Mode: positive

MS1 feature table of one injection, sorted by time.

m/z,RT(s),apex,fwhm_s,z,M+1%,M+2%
705.291,865,3.9e1,5,-,-,-
687.280,865,6.3e1,8,-,-,-
719.279,865,4.0e1,5,-,-,-
672.291,866,9.0e1,9,-,-,-
597.485,866,6.4e1,3,-,-,-
339.281,866,7.7e1,26,-,-,-
229.141,866,4.9e1,15,-,-,-
752.500,867,6.3e1,28,-,-,-
243.885,867,5.5e1,26,-,-,-
717.414,867,4.8e1,9,-,-,-
149.023,867,7.1e1,19,-,-,-
669.271,867,4.2e1,12,-,-,-
672.419,868,4.2e1,5,1,58,-
638.441,868,3.7e1,2,-,-,-
621.267,869,4.0e1,5,-,-,-
177.055,869,7.2e1,36,-,-,-
712.460,869,3.7e1,12,-,-,-
508.189,870,5.7e1,16,-,-,-
703.297,870,5.6e1,7,-,-,-
817.492,870,5.3e1,5,-,-,-
544.193,870,4.3e1,10,-,-,-
495.323,870,3.8e1,11,-,-,-
636.261,871,1.0e2,11,-,-,-
659.255,871,8.0e1,6,-,-,-
264.244,871,4.3e1,6,-,-,-
815.452,871,4.2e1,6,-,-,-
597.429,872,1.0e2,6,-,-,-
740.521,872,5.0e1,7,-,-,-
708.474,872,4.2e1,5,-,-,-
784.481,872,6.7e1,6,-,-,-
794.513,872,6.1e1,10,-,-,-
544.186,872,3.9e1,7,-,-,-
815.437,873,3.8e1,5,-,-,-
799.464,873,1.7e2,8,-,-,-
595.479,873,7.6e1,13,-,-,-
657.426,873,4.3e1,10,-,-,-
583.422,874,9.6e1,6,-,-,-
743.476,874,7.2e1,4,-,-,-
638.431,874,5.1e1,9,-,-,-
784.491,874,7.3e1,7,-,-,-
381.242,874,4.7e1,5,-,-,-
758.559,874,3.9e1,6,-,-,-
601.424,875,1.6e2,11,-,-,-
583.413,875,1.1e2,9,-,-,-
581.413,875,6.2e1,3,-,-,-
257.271,875,5.4e1,5,-,-,-
765.465,875,4.8e1,7,-,-,-
607.291,875,3.7e1,9,-,-,-
634.422,875,9.9e1,10,-,-,-
631.407,875,6.4e1,4,-,-,-
802.482,875,4.6e1,9,-,-,-
383.259,875,4.5e1,11,1,34,-
618.425,876,1.4e2,9,-,-,-
632.405,876,5.7e1,19,-,-,-
742.297,876,4.4e1,6,-,-,-
790.352,876,6.8e1,7,-,-,-
257.266,876,5.3e1,5,-,-,-
649.414,877,7.1e1,7,-,-,-
598.412,877,5.6e1,9,-,-,-
801.475,877,9.1e1,23,-,-,-
643.284,877,7.5e1,6,-,-,-
796.520,877,5.4e1,14,-,-,-
581.406,877,5.4e1,3,1,59,-
709.473,877,4.7e1,12,-,-,-
640.290,878,6.5e1,5,-,-,-
584.426,878,6.4e1,10,-,-,-
602.428,878,6.4e1,11,-,-,-
659.270,878,8.0e1,8,-,-,-
672.416,878,5.3e1,3,-,-,-
708.466,878,4.3e1,8,-,-,-
656.432,879,7.4e1,8,-,-,-
631.398,879,6.7e1,5,-,-,-
628.287,879,6.1e1,11,-,-,-
619.426,879,5.0e1,9,-,-,-
542.403,879,5.3e1,4,-,-,-
572.474,880,7.3e1,45,-,-,-
784.491,880,5.6e1,4,-,-,-
643.281,880,9.3e1,9,1,55,-
738.491,880,6.8e1,13,-,-,-
328.248,880,5.5e1,3,-,-,-
244.951,880,5.5e1,10,-,-,-
391.283,880,4.6e1,18,-,-,-
509.190,880,3.7e1,6,-,-,-
264.740,881,1.8e2,10,-,-,-
264.197,881,1.6e2,9,-,-,-
541.388,881,1.2e2,9,-,-,-
595.471,881,1.0e2,22,-,-,-
264.868,881,8.8e1,7,-,-,-
744.445,881,1.2e2,8,-,-,-
627.283,882,1.5e2,10,-,-,-
264.541,882,1.1e2,9,-,-,-
626.279,882,8.1e1,9,-,-,-
326.232,882,4.2e1,8,-,-,-
802.485,882,4.2e1,4,-,-,-
779.543,882,9.2e1,14,-,-,-
671.275,882,6.6e1,3,-,-,-
759.425,882,6.2e1,9,-,-,-
451.279,882,5.3e1,17,-,-,-
766.509,882,5.0e1,4,-,-,-
293.232,882,4.8e1,9,-,-,-
736.487,882,4.8e1,10,-,-,-
742.291,882,4.4e1,4,-,-,-
262.845,883,1.5e2,9,-,-,-
745.453,883,6.2e1,8,-,-,-
269.180,883,4.3e1,9,-,-,-
710.507,883,7.6e1,10,1,47,-
238.183,883,4.7e1,4,-,-,-
229.144,883,4.3e1,5,-,-,-
310.240,884,1.5e2,9,1,34,-
263.958,884,1.0e2,10,-,-,-
559.398,884,6.4e1,5,1,43,-
265.186,884,4.2e1,7,-,-,-
799.463,884,1.6e2,9,1,56,-
920.525,884,4.5e1,13,-,-,-
989.546,884,3.8e1,24,1,66,-
542.392,885,5.3e1,6,-,-,-
263.553,885,4.8e1,4,-,-,-
533.340,885,4.4e1,13,-,-,-
509.185,885,4.3e1,6,-,-,-
294.247,885,3.8e1,4,-,-,-
795.506,885,3.7e1,7,-,-,-
278.251,885,1.4e2,7,1,25,-
659.288,885,7.0e1,5,-,-,-
756.548,885,5.0e1,9,-,-,-
641.303,886,5.8e1,4,-,-,-
596.477,886,4.5e1,26,-,-,-
687.289,886,8.8e1,13,-,-,-
649.415,886,6.5e1,12,-,-,-
815.453,886,4.2e1,4,-,-,-
656.293,886,4.1e1,9,-,-,-
466.287,886,3.8e1,9,-,-,-
600.421,887,1.4e2,13,-,-,-
685.290,887,8.5e1,12,-,-,-
339.282,888,7.4e1,5,-,-,-
671.283,888,6.1e1,5,-,-,-
729.453,888,6.0e1,18,-,-,-
618.422,888,5.5e1,9,-,-,-
730.534,888,4.4e1,4,-,-,-
269.182,888,4.3e1,3,-,-,-
879.511,888,4.9e1,10,-,-,-
270.283,889,1.1e2,11,-,-,-
745.480,889,1.0e2,9,-,-,-
313.274,889,8.4e1,10,-,-,-
597.484,889,7.8e1,10,-,-,-
686.294,889,5.2e1,8,-,-,-
243.887,889,5.1e1,11,-,-,-
672.429,889,4.2e1,12,-,-,-
613.469,889,4.1e1,5,-,-,-
383.261,889,3.9e1,4,-,-,-
583.434,890,1.6e2,4,1,46,-
480.310,890,9.8e1,51,-,-,-
657.295,890,6.5e1,8,1,59,-
954.457,890,6.3e1,16,-,-,-
736.489,890,4.2e1,5,-,-,-
795.528,890,3.8e1,6,-,-,-
488.233,891,5.3e1,9,-,-,-
433.268,891,5.3e1,6,-,-,-
703.296,891,4.8e1,9,-,-,-
740.526,891,4.0e1,6,-,-,-
898.535,891,1.5e2,25,1,36,-
786.488,891,8.9e1,10,1,43,-
955.455,891,7.6e1,17,1,48,-
879.523,891,5.6e1,10,-,-,-
555.166,891,4.6e1,14,1,37,93
473.253,891,4.4e1,9,-,-,-
785.490,892,1.8e2,10,1,51,21
242.957,892,9.6e1,11,-,-,-
184.986,892,6.1e1,53,-,-,-
732.555,892,5.7e1,5,-,-,-
243.884,892,5.6e1,10,-,-,-
381.242,892,4.7e1,8,-,-,-
244.950,892,4.4e1,8,-,-,-
622.284,892,1.4e2,3,-,-,-
919.514,892,1.1e2,23,-,-,-
229.143,892,6.1e1,11,-,-,-
731.465,892,4.8e1,5,-,-,-
688.285,892,4.3e1,7,-,-,-
403.148,893,6.0e1,6,-,-,-
802.471,893,4.0e1,8,-,-,-
450.270,893,1.6e2,36,-,-,-
765.473,893,5.6e1,9,-,-,-
585.434,893,3.7e1,5,-,-,-
494.326,894,1.3e2,20,1,39,-
269.178,894,8.0e1,9,-,-,-
149.024,894,7.3e1,27,-,-,-
779.551,894,6.8e1,10,-,-,-
732.568,894,4.7e1,5,-,-,-
616.417,894,1.3e2,21,-,-,-
608.273,894,1.3e2,6,-,-,-
707.469,894,7.1e1,34,-,-,-
488.228,894,6.5e1,2,-,-,-
182.961,894,6.3e1,11,-,-,-
363.142,894,6.1e1,6,-,-,-
773.515,894,5.0e1,6,-,-,-
544.188,894,4.2e1,11,1,54,-
339.282,895,8.0e1,8,-,-,-
572.481,895,7.0e1,7,-,-,-
920.517,895,6.3e1,14,-,-,-
829.496,895,6.2e1,7,-,-,-
740.513,895,6.0e1,4,-,-,-
